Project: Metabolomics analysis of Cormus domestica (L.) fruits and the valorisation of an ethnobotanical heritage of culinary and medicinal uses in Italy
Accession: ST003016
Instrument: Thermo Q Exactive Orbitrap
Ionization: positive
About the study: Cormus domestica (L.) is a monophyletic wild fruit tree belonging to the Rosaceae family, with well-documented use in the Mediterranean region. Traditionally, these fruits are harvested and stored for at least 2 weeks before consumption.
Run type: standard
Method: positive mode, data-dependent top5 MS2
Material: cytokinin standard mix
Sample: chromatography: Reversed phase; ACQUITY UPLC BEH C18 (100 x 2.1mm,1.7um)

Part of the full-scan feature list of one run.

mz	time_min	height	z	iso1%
444.3373	11.05	2.2e5	-	-
143.0701	11.06	1.4e6	-	-
98.3231	11.06	1.3e6	-	-
101.0596	11.06	9.4e5	-	-
529.2719	11.06	8.0e5	-	-
116.9816	11.06	4.9e5	-	-
517.3706	11.06	3.3e5	-	-
389.3971	11.06	3.2e5	-	-
362.2402	11.06	2.7e5	-	-
311.1828	11.06	2.6e5	-	-
152.0083	11.07	3.0e5	-	-
186.0453	11.08	3.0e5	-	-
255.1491	11.08	2.4e5	-	-
286.9590	11.08	2.3e5	-	-
338.3414	11.10	1.4e6	-	-
548.6126	11.10	9.8e5	-	-
165.9878	11.10	3.0e5	-	-
331.2086	11.10	2.6e5	-	-
299.1465	11.10	2.5e5	-	-
487.2453	11.11	1.4e6	-	-
141.9584	11.11	1.2e6	-	-
338.2839	11.11	1.1e6	-	-
128.0702	11.11	3.4e5	-	-
298.1996	11.11	2.8e5	-	-
135.9925	11.11	2.3e5	-	-
221.1147	11.11	2.2e5	-	-
168.9192	11.11	2.2e5	-	-
74.0680	11.12	4.2e5	-	-
116.0705	11.12	3.0e5	-	-
325.2712	11.12	2.9e5	-	-
104.1068	11.12	2.6e5	-	-
365.1055	11.12	2.6e5	-	-
519.3650	11.15	5.6e5	-	-
427.2812	11.15	3.3e5	-	-
305.2642	11.15	2.7e5	-	-
262.9160	11.15	2.7e5	-	-
384.8710	11.15	2.6e5	-	-
128.9888	11.15	2.3e5	-	-
442.8461	11.15	2.3e5	-	-
141.9584	11.16	1.1e6	-	-
